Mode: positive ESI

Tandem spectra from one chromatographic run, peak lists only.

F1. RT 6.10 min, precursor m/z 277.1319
large [over 30%]: m/z 149.0242 176.9841 178.9995 219.0579
medium [5 to 30%]: m/z 84.0798 85.0794 87.0462 123.0917 141.9700 151.9622 153.9564 158.9571 158.9732 164.9778 171.0364 171.0587 172.0360 173.0497 174.9880 177.9863 183.0369 193.1007 201.0460 202.9980 204.0062 216.0764 216.9008 236.0322

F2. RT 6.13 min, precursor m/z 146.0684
large [over 30%]: m/z 91.0539 118.0658 144.0806
medium [5 to 30%]: m/z 89.0387 115.0541 117.0584 117.0693 119.0693 143.0733
small [up to 5%]: m/z 90.0482 91.0751 91.1218 92.0545 92.0639 103.0543 116.0727 116.1574 128.0490 141.0595 142.0394 143.1123 144.0418

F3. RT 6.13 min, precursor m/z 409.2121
large [over 30%]: m/z 146.0604 188.0710 205.0977
medium [5 to 30%]: m/z 118.0658 144.0812 159.0905 189.0744 206.1015
small [up to 5%]: m/z 130.0661 132.0793 143.0718 145.0839 147.0642 160.0755 170.0612 188.1055 190.0770

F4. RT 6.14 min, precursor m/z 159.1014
large [over 30%]: m/z 115.0561 117.0572 130.0655 132.0815
medium [5 to 30%]: m/z 89.0385 90.0451 116.0524 118.0609 131.0688 132.0442 132.0537 133.0862 142.0637 142.0759 143.0719
small [up to 5%]: m/z 90.0524 91.0531 94.0634 102.0443 105.0695 106.0635 113.0406 115.9826 118.0509 119.0760 136.9554 143.0226 144.0809

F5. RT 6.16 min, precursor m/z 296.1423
large [over 30%]: m/z 84.0444 120.0446 122.0602 130.0502 135.0555 136.0626 150.0552 151.0619 167.0824 201.0675 233.0935
medium [5 to 30%]: m/z 90.0341 95.0493 107.0607 108.0684 123.0634 152.0576 166.0732 168.0820 174.0823 189.1039 219.0750 232.1066 246.0869 247.0735 264.0990 278.1120 279.0996

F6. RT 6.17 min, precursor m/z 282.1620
large [over 30%]: m/z 177.1026 240.1340
medium [5 to 30%]: m/z 116.0703 125.0712 125.0736 135.0917 178.1032 198.1263 219.1141 222.1255 241.1398
small [up to 5%]: m/z 83.0595 84.0439 103.0535 120.0840 136.0754 136.0939 149.0715 153.9558 158.0590 159.0938 162.0776 201.0978 240.1656 242.1386 264.1362 280.0972 280.1359

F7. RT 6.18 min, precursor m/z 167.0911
large [over 30%]: m/z 120.0442 135.0565
medium [5 to 30%]: m/z 95.0533 105.0318 108.0672 119.0334 120.0801 122.0598 122.8608 130.0682 132.8430 135.0309 138.0467 141.0595 151.0521 151.0765 152.0599
small [up to 5%]: m/z 137.0073

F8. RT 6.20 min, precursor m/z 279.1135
large [over 30%]: m/z 149.0203 153.9545 158.9761 176.9835 177.1033 201.0467 240.1375
medium [5 to 30%]: m/z 84.0811 129.0633 133.0233 135.0902 135.9450 148.9912 150.0276 163.9767 173.0498 178.9990 189.0700 194.9942 195.1167 196.0008 202.9969 216.0966 219.0586 233.0901 247.1260 261.0842 264.1370

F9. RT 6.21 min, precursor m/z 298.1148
large [over 30%]: m/z 136.0623
medium [5 to 30%]: m/z 84.0446 119.0355 122.0598 130.0496 135.0544 137.0642 145.0316 150.0535 151.0618 167.0810 233.0928
small [up to 5%]: m/z 95.0496 97.0278 119.0477 120.0427 123.0621 129.0667 130.0664 137.0458 152.0574 152.0626 163.0420 168.0834 201.0671 247.0678 264.0952 279.0952

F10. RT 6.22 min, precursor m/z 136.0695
large [over 30%]: m/z 90.0306 107.0543 110.0319 119.0403 120.0871 134.0579
medium [5 to 30%]: m/z 80.9484 91.9376 101.9376 112.0467 118.0692 119.0008 119.0292 120.9492

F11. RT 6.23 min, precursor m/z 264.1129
large [over 30%]: m/z 89.0387 115.0554 134.0612 171.0920 176.9885 205.1036 216.1133 217.1116 220.1184 245.0920 262.0756 262.1112 262.1239
medium [5 to 30%]: m/z 85.0864 91.0575 98.0269 114.0437 115.0678 132.9912 135.9468 136.0396 153.9539 163.9658 169.0581 177.1013 201.1043 214.0784 238.9777

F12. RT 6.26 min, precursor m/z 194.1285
large [over 30%]: m/z 107.0489 135.0442
medium [5 to 30%]: m/z 84.9594 90.9071 105.0710 106.0635 133.0670 133.0866 134.0703 135.0701 135.0790 136.0486 138.0863 155.0728 160.9085 176.1045 194.1297
small [up to 5%]: m/z 84.0391 90.0829 108.0155 108.1198 123.0645 125.9203 134.1784 137.0378 161.8361 183.1124

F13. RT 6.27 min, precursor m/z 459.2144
large [over 30%]: m/z 84.0442 176.0618 176.0781 350.1433 422.1530 440.1739 441.1825 442.1739
medium [5 to 30%]: m/z 130.0499 149.0718 150.0547 158.1013 172.0911 191.0856 211.0173 212.0918 222.0761 241.0844 250.1521 257.9574 332.1209 342.1042 359.1644 359.9308 366.6884 396.1250 419.8699 459.2119

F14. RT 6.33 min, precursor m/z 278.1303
large [over 30%]: m/z 149.0241 176.9834 179.0016
medium [5 to 30%]: m/z 83.0578 84.0433 88.9696 118.9398 120.0821 122.0606 130.9832 135.9478 136.9516 150.0545 153.9565 158.9719 173.0541 183.0357 189.0625 194.9937 197.0117 203.0006 205.0206 213.1029 219.0562 219.1048 232.1104 237.0381 238.0524

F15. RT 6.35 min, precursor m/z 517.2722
large [over 30%]: m/z 121.0757 232.1069 250.1187
medium [5 to 30%]: m/z 130.0517 135.0549 186.1004 187.0873 188.0879 249.0954 250.1611 251.1250 268.1301 375.2091
small [up to 5%]: m/z 84.0418 110.0223 121.0914 122.0917 159.0864 233.0958 251.1463 308.1748 370.2322 375.2232 388.2051 389.1212 410.0658 459.1664 481.2428

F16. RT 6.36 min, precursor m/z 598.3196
large [over 30%]: m/z 84.0471 110.0690 148.0884 179.1321 192.9906 203.0781 214.1241 223.1565 232.1046 233.1087 234.1417 250.1225 251.1870 254.9519 283.0759 310.1442 310.1804 321.1213 338.1399 338.1522 338.1743 353.9383 375.1765 386.1916 503.8495 523.1708 580.2734 598.3207

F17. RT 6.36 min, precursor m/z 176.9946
large [over 30%]: m/z 81.0476 84.9636 97.0773 98.0784 105.0695 125.0056 133.0053 137.0396 141.0886 146.9951 151.0032 159.0980 161.0969 162.0562
medium [5 to 30%]: m/z 102.9649 138.9114 148.0325 174.9343

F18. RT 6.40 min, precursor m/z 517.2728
large [over 30%]: m/z 121.0750 250.1191
medium [5 to 30%]: m/z 122.0790 187.0865 232.1073 233.0900 250.1495 251.1222 268.1306
small [up to 5%]: m/z 150.9843 156.0771 171.0244 186.1085 187.1053 195.0204 224.1615 232.1468 233.1169 249.0734 250.0843 268.1654 276.1153 281.0807 295.1422 335.0091 363.9060 499.2336 501.4046

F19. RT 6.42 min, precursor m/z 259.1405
large [over 30%]: m/z 84.0445 106.0644 121.0759
medium [5 to 30%]: m/z 91.0546 93.0580 94.0664 95.0780 96.0439 104.0497 122.0571 122.0646 122.0799 130.0490 130.0733 132.0669 159.9689 175.0882 176.1153 176.9743 176.9849 187.0881 188.0841 203.0852 232.1088 233.0924
small [up to 5%]: m/z 124.0702 201.9323 250.1220

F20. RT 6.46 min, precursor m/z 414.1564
large [over 30%]: m/z 136.0616 250.0490 267.0818 281.1002
medium [5 to 30%]: m/z 106.0658 111.0249 120.0804 130.0454 135.0286 136.0271 136.0356 147.0232 162.0450 164.0530 184.0872 203.0872 235.1077 251.0588 267.1489 268.0759 269.1272 269.1361 282.0954 286.0352 293.0979 293.1165 321.0877 350.1225

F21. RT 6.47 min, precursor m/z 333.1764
large [over 30%]: m/z 145.0755 169.0755 187.0861
medium [5 to 30%]: m/z 88.0489 102.9711 121.0771 136.0825 143.1032 144.0589 146.0802 158.0743 169.1074 174.0789 180.0840 195.1102 199.1833 202.1150 207.1141 211.1409 219.1204 221.0439 226.8903 232.0983 243.1155 247.9513 296.0766 296.2083 317.0714

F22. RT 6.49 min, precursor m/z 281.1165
large [over 30%]: m/z 149.0230 279.0943
medium [5 to 30%]: m/z 93.0344 110.0833 121.0789 135.9468 136.0626 136.9533 149.0699 152.1283 153.9556 172.0589 179.9711 179.9984 194.0854 201.0448 205.0118 217.1353 219.0464 219.0570 220.0641 224.0790 229.0654 262.0872 263.1316 279.0739 279.1200 279.1343

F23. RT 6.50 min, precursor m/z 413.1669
large [over 30%]: m/z 136.0616 162.0405 281.0999
medium [5 to 30%]: m/z 281.1426 282.0998
small [up to 5%]: m/z 102.0551 120.0640 137.0443 137.0659 137.0696 163.0419 167.0788 167.0823 167.0864 175.0213 183.1125 201.0565 205.1032 217.0789 218.0855 234.1160 250.0466 267.0844 268.1103 282.1417 283.1221 284.1137 406.6969

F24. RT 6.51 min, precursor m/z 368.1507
large [over 30%]: m/z 114.0378 174.0595 175.0890 307.1126 324.1416
medium [5 to 30%]: m/z 84.0461 106.0637 107.0670 118.0675 121.0765 147.0925 160.0406 162.0435 175.1031 176.1309 189.0681 189.1037 191.0865 204.0818 209.1216 216.0903 219.0741 219.0839 279.1159 280.1386 289.1010 290.0831 324.1945

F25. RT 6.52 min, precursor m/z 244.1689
large [over 30%]: m/z 85.0289 184.0890
medium [5 to 30%]: m/z 83.0443 83.0554 84.9600 109.0753 113.9653 120.9577 122.0596 125.9135 126.9807 140.0649 158.0878 159.9875 165.0673 165.1283 168.0882 169.0760 171.1485 179.0194 185.0827 186.0803 189.1058 195.0889 198.1196 203.9866 209.2057 215.1346

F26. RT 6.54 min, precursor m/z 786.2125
large [over 30%]: m/z 136.0623 348.0688 439.0990
medium [5 to 30%]: m/z 137.0656 195.1124 216.0427 216.0854 250.0940 333.1568 341.1287 348.1047 349.0714 349.1107 350.0811 359.1396 360.1283 396.0962 421.0833 421.0986 428.1570 439.1372 440.1064 457.1180 506.5918 544.1226 637.5817 668.6027 774.3713

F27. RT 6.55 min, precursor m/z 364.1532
large [over 30%]: m/z 184.0721 320.1417
medium [5 to 30%]: m/z 91.0546 107.0638 109.0801 118.0842 126.0509 136.0843 137.0145 141.0704 142.0173 153.0511 164.1167 166.0857 201.1009 205.0901 224.8795 260.8693 261.0597 261.0730 296.0977 302.1286 302.1400 303.1472 320.0578 320.1653 321.1432 331.1592

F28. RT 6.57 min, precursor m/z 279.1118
large [over 30%]: m/z 149.0250 176.9862 179.0007
medium [5 to 30%]: m/z 81.0710 102.0335 121.0402 124.0907 148.9903 149.0465 150.0308 153.9540 154.9645 155.0842 158.9720 167.9704 171.0334 177.0056 177.9763 179.0194 180.9726 183.0368 188.0698 201.0463 201.0587 205.0186 219.0539 220.0559 236.0470

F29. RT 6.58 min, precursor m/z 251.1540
large [over 30%]: m/z 103.0542 120.0810 188.1068 234.1133
medium [5 to 30%]: m/z 79.0542 91.0536 107.0496 121.0824 128.0489 131.0466 146.0606 149.0576 158.0625 166.0864 189.1104 193.0853 204.0658 235.1152
small [up to 5%]: m/z 86.0629 115.0528 159.0415 170.0936 170.1081 186.0654 187.0379 187.0836 191.0720 235.1357

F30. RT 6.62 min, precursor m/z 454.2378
large [over 30%]: m/z 121.0755 250.1195
medium [5 to 30%]: m/z 84.0433 110.0801 134.0969 150.0585 154.0907 156.0255 173.0946 176.0781 206.1195 221.0872 222.0967 231.0971 233.0841 242.0712 250.1400 296.1398 304.0983 336.1420 346.2364 352.0314 363.6987 393.8341 414.1742 439.0972 439.1778 452.1964

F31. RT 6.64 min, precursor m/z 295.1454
large [over 30%]: m/z 120.0808 166.0858
medium [5 to 30%]: m/z 84.0453 103.0549 130.0507 131.0472 149.0586 186.0898 232.0998 278.1028
small [up to 5%]: m/z 79.0533 84.0595 91.0545 93.0707 104.0559 106.0624 107.0508 120.1163 121.0797 143.0756 161.1095 167.0889 184.0727 188.0967 233.1028 242.1522 277.1180 279.1045

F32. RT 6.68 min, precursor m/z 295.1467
large [over 30%]: m/z 120.0810 166.0867
medium [5 to 30%]: m/z 84.0427 103.0539 107.0484 121.0835 130.0496 186.0900 186.1049 232.0987 278.1010
small [up to 5%]: m/z 91.0516 93.0693 103.0393 103.0648 104.0567 108.0631 131.0484 150.0643 166.1085 167.0872 182.0807 232.1157 233.1004 238.0864 249.0818 279.1062 291.0800

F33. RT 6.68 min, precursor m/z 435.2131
large [over 30%]: m/z 130.0631 132.0825 158.0595 168.0785 271.0974 271.1100 354.1349 417.1750
medium [5 to 30%]: m/z 106.0637 115.0563 116.0709 131.0723 133.0786 159.0622 186.0467 187.1005 202.0872 204.0654 228.1049 232.1102 247.1008 251.0852 272.1244 289.1112 354.1527 418.1762 433.1201 435.2191

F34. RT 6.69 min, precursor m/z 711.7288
large [over 30%]: m/z 173.1279 201.1240
medium [5 to 30%]: m/z 128.1077 129.1036 157.0990 172.0730 174.1328 200.1407 226.1186 228.1346 262.1046 266.1143 283.1401 300.1879 311.1708 329.1826 357.2095 366.1828 401.1736 428.2469 452.1945 527.3127 603.2697 628.3732 660.3056 706.0015 706.3510 711.7235

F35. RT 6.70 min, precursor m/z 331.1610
large [over 30%]: m/z 185.0721
medium [5 to 30%]: m/z 84.0433 117.0567 130.0497 130.0655 140.0486 146.0519 157.0779 168.0822 184.9856 186.0795 187.0851 188.0724 192.0305 202.0974 205.0922 212.0985 241.1052 243.0606 245.1175 247.0313 260.1207 269.2581 272.0991 274.0976 315.1384 315.1508 316.1477

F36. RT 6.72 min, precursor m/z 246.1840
large [over 30%]: m/z 85.0283
medium [5 to 30%]: m/z 86.0394 86.0934 130.0530 144.1033 187.0995
small [up to 5%]: m/z 84.0433 84.0770 86.1005 88.0704 103.0752 105.0569 124.0003 144.9845 158.1032 162.0991 168.0803 175.0841 181.0838 187.1154 188.0988 198.0572 199.1833 202.0998 203.0410 219.8711 234.0410 244.0927

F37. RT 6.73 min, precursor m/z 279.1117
large [over 30%]: m/z 149.0230 176.9852 219.0594
medium [5 to 30%]: m/z 109.0655 118.9423 118.9480 121.0312 122.0917 133.0215 135.9459 136.9509 147.0898 148.9830 149.0008 150.0264 150.9731 153.9566 158.9745 159.0615 173.0503 177.9908 178.9985 191.0327 195.9953 201.0394 205.0145 220.0437 238.0510

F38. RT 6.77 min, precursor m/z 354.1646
large [over 30%]: m/z 136.0639 144.0800 168.0803 177.0596 180.0796 191.0789 209.0831 209.0933 225.0997 232.1094 251.1167 309.1203
medium [5 to 30%]: m/z 105.0946 115.0300 135.0434 142.1306 152.0547 167.0802 182.0925 194.1343 199.0948 233.0934 241.0529 249.1218 264.9151 274.1052 276.0551 308.1372

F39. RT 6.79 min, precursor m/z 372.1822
large [over 30%]: m/z 180.0823 354.1421
medium [5 to 30%]: m/z 98.9871 121.0739 130.0521 155.0804 168.0851 171.0784 181.0797 181.0900 193.0942 194.0959 209.0795 209.1199 210.0911 210.1012 211.0953 225.1016 230.0952 250.1207 250.1319 254.0532 292.1445 308.1426 326.1085 354.1803 354.1959 355.1418

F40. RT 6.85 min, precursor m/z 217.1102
large [over 30%]: m/z 105.0726 106.9910 118.9424 130.0639 144.0820 148.9921 158.9715 158.9861 159.9778 160.0843 174.9888 176.9811
medium [5 to 30%]: m/z 101.9376 106.9403 118.0642 124.0447 130.9793 132.0783 132.9948 133.0671 138.0719 140.9995 141.0577 151.9377 153.9596 169.0979 175.9948 199.1488

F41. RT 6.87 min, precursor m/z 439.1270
large [over 30%]: m/z 98.9846 157.0636 172.0880 182.0822 184.1018 197.0932 197.1620 200.1190 214.0985 229.0831 243.0915 267.1748 280.0986 293.0342 299.1347 303.1247 317.0824 335.2221 336.0951 344.0522 346.6638 347.0780 365.0780 396.1049 396.2416 396.9756 398.2078 412.6584

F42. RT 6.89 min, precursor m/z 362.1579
large [over 30%]: m/z 104.1068 179.0714 184.0718 184.1055
medium [5 to 30%]: m/z 103.0364 124.9979 128.0664 130.0524 147.0805 148.0531 159.0632 172.0750 187.1008 210.1300 215.0875 236.0950 273.0342 278.9239 278.9802 279.1055 283.1583 284.0813 295.1133 311.1218 315.9467 322.0931 360.0934 360.2939

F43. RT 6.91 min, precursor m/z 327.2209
large [over 30%]: m/z 89.0594 91.0502 106.0678 118.0991 128.0664 132.0801 133.0823 133.0927 135.0541 135.0670 144.0828 147.0155 147.0564 155.0747 161.0795 161.0892 168.0604 177.1109 201.0652 217.0045 226.1163 237.1331 241.9521 271.0925 276.1747 280.1640 280.1832 325.1207

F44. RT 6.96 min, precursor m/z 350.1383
large [over 30%]: m/z 106.0653 160.0421 174.0549 192.0474
medium [5 to 30%]: m/z 91.0538 107.0683 113.9991 114.0381 118.0646 146.0604 164.0533 193.0527 211.0730
small [up to 5%]: m/z 86.0059 117.0557 119.0488 121.0104 130.0653 142.0463 147.0258 162.0362 165.0635 175.0583 192.0768 211.0888 215.0483 305.0992 333.0886

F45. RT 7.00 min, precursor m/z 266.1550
large [over 30%]: m/z 85.0281 207.0664
medium [5 to 30%]: m/z 84.0433 86.0287 105.0324 105.0506 144.1008
small [up to 5%]: m/z 77.0398 79.0562 84.0798 86.0408 92.0477 120.0444 123.0527 124.0396 148.9859 162.1186 166.0837 183.0109 187.0107 198.7623 207.0436 208.0666 218.1177 232.1042 235.0679 244.9761 259.0108

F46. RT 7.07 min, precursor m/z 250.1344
large [over 30%]: m/z 105.0698 122.0961 234.1119
medium [5 to 30%]: m/z 79.0528 84.0453 103.0565 106.0730 118.0641 120.0466 121.0734 150.9678 165.0315 169.0808 193.0855 205.1335 206.1378
small [up to 5%]: m/z 113.0243 129.0296 130.0480 136.0361 139.1028 153.9672 189.0406 202.0693 225.1337 226.9203 234.1557 235.1101

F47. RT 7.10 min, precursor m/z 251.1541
large [over 30%]: m/z 105.0693 122.0967 234.1122
medium [5 to 30%]: m/z 79.0532 84.0463 103.0623 104.1045 106.0750 121.0705 121.0782 130.0510 162.9697 205.1336 207.0723 229.9309 234.1380 235.1143 248.1080
small [up to 5%]: m/z 83.0568 101.0662 104.0489 124.0771 131.0774 169.1099 188.1093 193.0905 194.1002 217.9482

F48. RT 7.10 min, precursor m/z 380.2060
large [over 30%]: m/z 120.0803 146.0610 166.0857 188.1065 198.0723 204.0807 232.0796 234.1153 332.1238
medium [5 to 30%]: m/z 84.0494 86.0678 137.0736 164.8333 178.0948 184.1350 205.0999 214.9707 223.1039 225.1229 231.0925 233.0935 250.0940 251.1385 263.1763 293.0604 304.1170 313.2207 320.8992

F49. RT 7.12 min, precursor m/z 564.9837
large [over 30%]: m/z 86.0966 110.0716 117.0655 143.1185 145.0625 166.0634 171.1124 198.0856 216.0984 235.1210 301.1884 329.1829
medium [5 to 30%]: m/z 157.1342 170.0889 171.0751 185.1304 189.0870 207.1248 209.1027 217.0790 217.0909 254.1241 337.1583 386.2042 387.2209 486.2558 499.2801 517.2609

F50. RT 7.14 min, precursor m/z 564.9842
large [over 30%]: m/z 86.0970 110.0717 143.1182 171.1119 198.0889 216.0974 301.1880 329.1833
medium [5 to 30%]: m/z 93.0477 145.0632 166.0589 197.1069 199.0889 217.0811 235.1201 273.1168 311.1694 368.1950 369.1868 387.2095 440.2224 481.2702 492.9171 493.2519 499.2846 516.6002 547.2624 559.6156

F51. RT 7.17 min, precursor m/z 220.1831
large [over 30%]: m/z 161.0953 163.0730
medium [5 to 30%]: m/z 70.9572 72.9399 98.9764 113.0992 117.9362 129.0679 130.9337 132.9948 133.1025 134.9705 146.9617 149.0232 157.9974 158.9764 158.9996 159.1154 160.9474 161.1065 163.0380 163.0927 164.9827 177.0076 182.9943 190.0100 204.1572 207.0414
